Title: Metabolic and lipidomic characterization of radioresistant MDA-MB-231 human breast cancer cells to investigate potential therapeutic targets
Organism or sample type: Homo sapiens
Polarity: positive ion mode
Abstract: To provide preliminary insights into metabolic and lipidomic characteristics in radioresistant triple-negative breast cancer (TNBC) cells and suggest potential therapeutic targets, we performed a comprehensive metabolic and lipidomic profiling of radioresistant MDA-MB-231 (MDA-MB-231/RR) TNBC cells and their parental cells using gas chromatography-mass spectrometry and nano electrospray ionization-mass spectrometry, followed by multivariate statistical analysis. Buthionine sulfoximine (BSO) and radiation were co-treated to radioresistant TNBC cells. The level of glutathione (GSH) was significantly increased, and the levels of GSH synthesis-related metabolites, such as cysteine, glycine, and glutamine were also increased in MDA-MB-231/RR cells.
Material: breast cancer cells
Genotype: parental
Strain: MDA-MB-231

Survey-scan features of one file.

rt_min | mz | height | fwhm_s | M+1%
0.52 | 777.0 | 2.0e4 | 10 | -
0.52 | 1036.2 | 1.8e4 | 3 | -
0.52 | 730.4 | 1.7e4 | 4 | -
0.52 | 944.1 | 1.7e4 | 3 | -
0.52 | 831.6 | 1.7e4 | 4 | -
0.52 | 537.1 | 1.7e4 | 6 | -
0.52 | 578.0 | 2.7e4 | 5 | -
0.52 | 1168.4 | 2.2e4 | 8 | -
0.52 | 772.5 | 2.0e4 | 6 | 71
0.52 | 777.4 | 1.9e4 | 2 | -
0.52 | 814.7 | 1.9e4 | 3 | -
0.52 | 774.2 | 1.8e4 | 3 | -
0.52 | 606.9 | 1.7e4 | 4 | -
0.52 | 1043.4 | 1.6e4 | 2 | -
0.52 | 578.9 | 3.2e4 | 6 | -
0.52 | 785.7 | 2.9e4 | 3 | -
0.52 | 703.6 | 2.1e4 | 8 | -
0.52 | 797.5 | 1.7e4 | 3 | -
0.52 | 624.8 | 2.3e4 | 2 | -
0.52 | 790.6 | 2.2e4 | 6 | -
0.52 | 831.3 | 1.7e4 | 5 | -
0.52 | 703.1 | 1.6e4 | 1 | -
0.52 | 744.5 | 1.6e4 | 7 | -
0.52 | 791.2 | 1.6e4 | 4 | -
0.53 | 718.8 | 2.4e4 | 3 | -
0.53 | 579.8 | 2.0e4 | 4 | 60
0.53 | 748.5 | 2.0e4 | 6 | -
0.53 | 821.9 | 1.8e4 | 1 | -
0.53 | 565.1 | 1.7e4 | 5 | -
0.53 | 762.5 | 2.7e4 | 3 | 53
0.53 | 806.4 | 2.1e4 | 2 | 52
0.53 | 796.6 | 2.1e4 | 4 | -
0.53 | 747.6 | 2.0e4 | 4 | -
0.53 | 1038.4 | 1.9e4 | 2 | -
0.53 | 833.5 | 1.8e4 | 5 | -
0.53 | 633.3 | 1.6e4 | 3 | -
0.53 | 1010.4 | 3.5e4 | 2 | -
0.53 | 610.6 | 3.0e4 | 3 | -
0.53 | 593.0 | 2.6e4 | 6 | -
0.53 | 817.5 | 2.2e4 | 3 | -
0.53 | 721.5 | 2.0e4 | 4 | -
0.53 | 607.1 | 2.0e4 | 3 | -
0.53 | 1013.9 | 2.8e4 | 5 | -
0.53 | 627.0 | 2.5e4 | 5 | 57
0.53 | 718.5 | 2.5e4 | 3 | -
0.53 | 532.1 | 2.3e4 | 2 | -
0.53 | 766.5 | 1.6e4 | 4 | -
0.53 | 818.0 | 2.6e4 | 1 | -
0.53 | 746.7 | 2.5e4 | 2 | -
0.53 | 816.1 | 2.4e4 | 5 | -
0.53 | 613.2 | 2.2e4 | 1 | -
0.53 | 822.6 | 2.0e4 | 3 | -
0.53 | 592.6 | 1.9e4 | 4 | -
0.53 | 591.0 | 1.7e4 | 4 | -
0.54 | 612.1 | 2.6e4 | 7 | -
0.54 | 805.3 | 2.5e4 | 6 | -
0.54 | 508.7 | 2.1e4 | 4 | -
0.54 | 775.2 | 2.1e4 | 8 | -
0.54 | 1168.4 | 2.0e4 | 2 | -
0.54 | 577.1 | 1.9e4 | 2 | -
0.54 | 744.5 | 1.7e4 | 2 | -
0.54 | 1015.4 | 1.7e4 | 4 | -
0.54 | 707.5 | 1.7e4 | 6 | -
0.54 | 537.3 | 1.7e4 | 6 | -
0.54 | 795.4 | 1.6e4 | 5 | -
0.54 | 894.8 | 1.6e4 | 1 | -
0.54 | 610.1 | 3.1e4 | 3 | -
0.54 | 817.1 | 2.7e4 | 7 | -
0.54 | 625.3 | 2.3e4 | 4 | -
0.54 | 684.2 | 2.0e4 | 2 | -
0.54 | 824.9 | 1.9e4 | 2 | 83
0.54 | 797.9 | 1.8e4 | 4 | -
0.54 | 804.7 | 3.2e4 | 3 | -
0.54 | 820.7 | 2.7e4 | 4 | -
0.54 | 762.7 | 2.4e4 | 2 | -
0.54 | 895.8 | 2.3e4 | 5 | 79
0.54 | 834.0 | 2.2e4 | 24 | -
0.54 | 579.8 | 2.2e4 | 2 | -
0.54 | 576.0 | 2.1e4 | 2 | -
0.54 | 810.7 | 2.0e4 | 4 | -
0.54 | 809.6 | 1.9e4 | 4 | -
0.54 | 833.7 | 1.8e4 | 1 | -
0.54 | 579.2 | 1.6e4 | 2 | -
0.54 | 577.4 | 1.6e4 | 3 | -
0.54 | 1038.0 | 2.0e4 | 2 | -
0.54 | 706.6 | 2.0e4 | 2 | -
0.54 | 617.3 | 1.9e4 | 3 | -
0.54 | 775.9 | 1.8e4 | 5 | 71
0.54 | 623.3 | 1.8e4 | 5 | -
0.54 | 1056.7 | 1.6e4 | 4 | 72
0.54 | 1038.7 | 1.6e4 | 1 | -
0.55 | 800.1 | 3.4e4 | 3 | -
0.55 | 595.2 | 3.4e4 | 2 | -
0.55 | 532.3 | 2.0e4 | 2 | 50
0.55 | 612.3 | 2.0e4 | 7 | -
0.55 | 586.2 | 2.0e4 | 1 | -
0.55 | 814.8 | 2.0e4 | 1 | -
0.55 | 747.5 | 1.7e4 | 1 | -
0.55 | 797.3 | 1.6e4 | 8 | -
0.55 | 591.2 | 1.6e4 | 4 | -
